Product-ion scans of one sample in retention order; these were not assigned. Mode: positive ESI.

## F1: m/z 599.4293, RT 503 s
253.145:5 319.192:20 325.209:8 337.203:100 338.206:18 355.212:18 464.282:5

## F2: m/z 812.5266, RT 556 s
89.063:13 101.064:14 133.090:17 147.104:26 159.143:25 177.117:27 184.072:100 187.112:18 191.133:20 199.097:14 205.148:17 207.999:69 216.134:14 253.163:13

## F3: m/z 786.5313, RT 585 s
117.094:20 133.090:20 147.104:15 159.143:15 177.115:18 186.122:14 191.126:15 205.146:14 213.106:29 215.144:19 226.952:15 244.166:14 315.180:15 786.540:100

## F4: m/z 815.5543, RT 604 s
117.094:13 133.089:19 147.103:21 184.077:15 186.125:12 191.124:26 205.144:13 215.144:14 226.953:15 244.164:16 447.301:13 474.934:22 559.515:11 815.562:100

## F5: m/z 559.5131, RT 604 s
135.006:11 158.981:9 172.962:6 177.063:6 223.101:8 226.950:10 240.910:7 308.903:10 309.897:7 330.888:7 348.903:6 380.824:6 471.360:6 559.513:100

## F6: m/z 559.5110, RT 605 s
113.065:3 135.008:5 158.963:5 176.039:4 209.079:3 226.954:4 240.917:10 242.914:3 280.912:4 308.913:3 330.891:5 416.883:4 423.226:3 559.512:100

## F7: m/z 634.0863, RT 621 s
115.078:9 133.078:7 157.119:7 158.970:16 197.078:11 226.952:100 227.957:9 294.945:18 361.123:7 362.926:35 379.286:7 390.852:7 458.831:8 631.510:10

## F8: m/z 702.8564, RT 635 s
158.966:22 163.033:5 205.166:5 213.108:6 218.924:7 223.094:5 226.951:100 227.955:8 294.937:7 302.691:5 312.990:5 362.920:12 430.910:9 496.322:5

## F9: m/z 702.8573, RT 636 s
90.982:12 135.005:13 145.107:7 158.969:21 175.037:7 226.951:100 237.113:6 240.913:6 294.952:7 362.924:25 375.108:8 430.909:12 499.888:6 699.542:6

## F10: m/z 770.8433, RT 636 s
135.006:9 177.113:12 191.129:15 199.097:9 213.108:13 216.927:9 226.952:100 271.152:8 294.935:17 322.200:9 362.926:29 430.911:21 431.256:11 723.480:8

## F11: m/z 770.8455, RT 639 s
103.078:9 123.047:6 205.147:8 213.106:12 226.951:100 227.954:14 229.162:7 294.939:6 298.973:8 329.145:7 362.921:22 389.248:8 430.904:18 713.453:7

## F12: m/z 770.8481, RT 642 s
158.966:17 179.073:10 226.951:100 251.122:8 257.174:9 267.176:8 294.943:11 315.005:13 327.217:8 362.926:18 397.231:7 430.909:29 447.301:10 520.812:7

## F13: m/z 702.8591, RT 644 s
135.004:13 141.061:5 143.114:6 147.103:8 160.976:8 175.036:9 205.146:6 226.953:100 283.187:6 331.217:6 362.932:21 430.906:11 433.091:6 698.609:6

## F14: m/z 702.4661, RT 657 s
157.127:10 158.967:13 176.144:9 205.078:8 226.949:100 227.954:11 294.940:22 307.146:8 329.195:8 362.925:65 430.918:49 498.909:10 699.519:10 700.479:8

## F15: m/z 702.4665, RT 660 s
90.988:8 99.084:11 135.009:8 158.967:13 177.116:16 226.952:100 233.175:9 294.938:10 362.925:67 363.923:9 383.026:8 429.104:10 430.914:57 498.907:9

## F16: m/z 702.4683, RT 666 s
158.963:12 180.109:6 226.951:100 227.958:8 237.112:8 253.110:9 271.112:6 294.939:25 309.171:6 337.153:6 349.155:5 362.927:83 364.933:6 430.909:61

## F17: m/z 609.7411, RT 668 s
135.002:8 200.951:43 202.982:7 226.946:32 253.094:8 268.967:11 270.976:100 271.977:15 283.261:14 336.920:24 365.186:8 404.922:10 406.941:15 479.217:7

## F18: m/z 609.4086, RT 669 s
132.985:10 135.004:21 137.056:10 200.952:34 226.949:19 233.176:10 268.964:18 269.997:14 270.973:100 299.302:10 336.921:29 337.981:10 341.017:10 505.327:10

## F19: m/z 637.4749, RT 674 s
90.983:8 135.008:8 158.966:26 226.953:100 281.140:8 283.267:20 284.263:9 301.212:7 303.227:7 311.294:9 321.128:8 331.260:7 501.074:7 637.477:37

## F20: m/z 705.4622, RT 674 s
158.966:11 175.042:9 226.952:100 230.998:8 295.153:7 298.026:7 311.146:7 338.270:7 362.921:13 364.999:7 637.480:87 638.474:32 639.491:13 702.793:7

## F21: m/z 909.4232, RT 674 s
158.966:14 226.951:100 227.956:4 294.939:12 295.111:5 362.924:8 430.912:16 433.999:5 501.908:4 566.872:6 637.474:5

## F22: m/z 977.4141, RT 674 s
158.963:11 226.950:100 227.954:5 362.923:18 430.912:7 431.917:5 498.898:5 566.875:6 634.872:4

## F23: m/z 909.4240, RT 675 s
132.992:8 158.971:10 177.117:6 197.077:6 226.952:100 227.955:12 270.974:13 362.925:21 430.913:32 469.194:6 508.958:7 566.888:6 637.479:9 639.506:6

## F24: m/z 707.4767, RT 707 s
158.963:5 162.055:6 195.104:5 213.123:6 226.952:11 270.983:4 337.285:6 552.307:5 639.493:100 640.493:39 641.505:10

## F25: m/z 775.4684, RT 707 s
117.095:5 158.968:13 161.013:5 226.950:15 249.104:5 265.145:5 267.059:5 369.057:5 395.157:6 487.096:4 639.495:100 640.508:20 641.465:8 641.509:8

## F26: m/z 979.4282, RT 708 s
158.965:12 226.952:100 362.923:20

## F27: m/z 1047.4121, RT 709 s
226.952:100 227.966:7 294.938:16 298.969:4 362.924:50 430.913:35 431.914:6

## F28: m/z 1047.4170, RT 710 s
158.966:5 181.093:5 223.085:6 226.917:7 226.952:100 227.942:5 294.941:47 296.931:9 360.142:7 362.927:99 383.218:5 430.910:41 498.094:5 639.487:5

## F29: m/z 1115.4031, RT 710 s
226.953:100 227.952:6 343.140:8 362.927:81 365.877:6 430.918:44 435.126:5 441.190:6 444.990:7 498.907:32 607.436:5 639.486:8 966.840:6 1048.710:6

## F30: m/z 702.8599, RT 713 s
158.967:30 162.046:6 179.099:7 226.950:100 230.988:7 253.105:5 296.988:5 362.923:8 375.290:6 430.921:14 433.184:5 585.169:5 639.496:13 699.634:6

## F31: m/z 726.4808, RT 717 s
685.434:100 686.438:46 687.443:12

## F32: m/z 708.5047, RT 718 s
226.949:26 298.979:14 437.210:12 495.262:69 496.266:14 551.328:100 552.327:55 553.326:14 607.391:48 608.395:37 639.496:59 640.492:13 663.459:60 664.444:20

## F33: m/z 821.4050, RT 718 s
179.071:8 211.095:7 216.928:7 226.950:24 237.108:9 296.997:11 362.927:11 363.132:6 431.758:7 482.342:7 685.433:100 686.444:46 687.440:11 819.548:9

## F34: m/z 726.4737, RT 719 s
685.434:100 686.436:53 687.443:11

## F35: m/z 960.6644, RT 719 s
198.960:5 226.952:62 227.954:5 294.140:6 294.941:22 295.151:100 296.152:16 297.139:13 297.170:7 298.974:6 301.158:8 511.284:6 685.428:7 686.446:9

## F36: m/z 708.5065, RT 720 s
439.196:9 495.211:8 495.263:55 496.264:12 551.325:79 552.330:38 553.350:8 607.387:100 608.393:22 609.388:7 639.496:13 663.450:65 664.454:31 665.473:10

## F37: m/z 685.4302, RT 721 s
685.433:100

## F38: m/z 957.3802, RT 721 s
158.968:17 162.997:4 226.952:100 293.134:18 294.935:13 295.149:52 296.151:13 430.904:5 685.438:10 686.434:8

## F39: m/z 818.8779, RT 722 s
133.092:7 157.126:13 161.120:8 226.952:15 309.134:7 310.999:6 406.951:6 430.909:8 476.933:9 479.119:7 685.342:7 685.434:100 686.447:52 697.471:6

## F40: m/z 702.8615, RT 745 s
90.981:5 117.099:6 123.044:12 158.967:7 226.951:100 261.080:6 294.938:15 298.028:6 362.922:8 369.179:7 427.162:6 430.907:11 563.399:9 659.494:6

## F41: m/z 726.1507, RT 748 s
216.910:5 226.951:11 275.175:7 307.229:5 325.041:5 362.920:6 369.184:6 383.077:5 455.078:7 456.942:7 480.281:5 685.435:100 686.436:36 687.434:16

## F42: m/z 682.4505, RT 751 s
123.122:33 175.001:33 205.044:60 226.951:100 237.110:42 254.945:33 271.980:34 307.118:32 365.185:32 367.135:38 406.958:38 408.066:34 616.480:41 680.466:50

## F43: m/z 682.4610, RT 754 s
165.055:41 226.951:51 237.106:25 270.975:38 284.963:25 300.093:32 311.157:26 323.159:42 349.172:26 362.924:34 413.133:27 425.202:26 439.187:26 663.451:100

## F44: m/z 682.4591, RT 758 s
187.882:35 209.074:59 226.951:100 251.095:33 270.975:39 273.128:36 279.113:40 365.061:32 411.196:56 413.177:34 546.297:35 624.845:32 663.466:36 679.393:42

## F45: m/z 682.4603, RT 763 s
267.125:29 270.975:82 281.173:30 292.158:37 302.961:31 354.160:29 379.173:42 422.264:35 425.202:28 499.027:28 615.485:100 680.443:31

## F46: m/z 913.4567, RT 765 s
158.966:20 159.975:6 226.952:100 294.939:12 322.185:6 323.045:6 336.217:6 340.139:6 455.191:6 513.263:6 572.985:6 579.376:5 641.503:10 856.903:6

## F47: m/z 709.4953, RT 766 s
101.056:6 226.956:9 237.109:6 255.121:6 307.107:6 339.297:9 551.299:7 575.418:6 608.394:7 641.513:100 642.519:53 643.527:17 663.468:6 664.456:9

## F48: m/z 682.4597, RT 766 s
226.950:65 237.115:27 339.143:27 345.125:28 348.173:27 360.993:28 367.169:32 396.173:27 411.060:28 413.153:27 435.189:27 547.330:31 607.387:26 615.500:100

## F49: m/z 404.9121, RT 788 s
123.046:6 132.989:13 134.021:7 135.007:100 137.060:6 158.968:11 193.091:8 200.953:14 209.046:7 209.123:7 267.045:7 277.143:7 347.216:6 403.311:6

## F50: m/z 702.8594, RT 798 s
158.966:16 226.952:100 227.956:5 294.942:7 362.927:16 430.912:10

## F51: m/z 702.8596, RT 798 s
90.981:4 158.967:25 226.952:100 294.939:6 362.925:14

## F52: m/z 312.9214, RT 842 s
84.965:58 156.891:20 174.901:25 182.929:21 192.911:53 210.922:100 228.932:51 238.914:24 264.912:43 266.910:39 278.944:30 284.920:21 294.919:32 312.923:40

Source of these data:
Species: Mus musculus
Acquired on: maXis 4G
Preparation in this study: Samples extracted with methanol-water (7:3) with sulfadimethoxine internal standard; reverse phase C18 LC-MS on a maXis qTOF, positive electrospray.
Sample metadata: time: time point 1; material: feces; treatment: glycocholic acid gavage; extract: methanol-water (7:3)
Data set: Bile acids gavage experiment
Tags: bile acids, mice
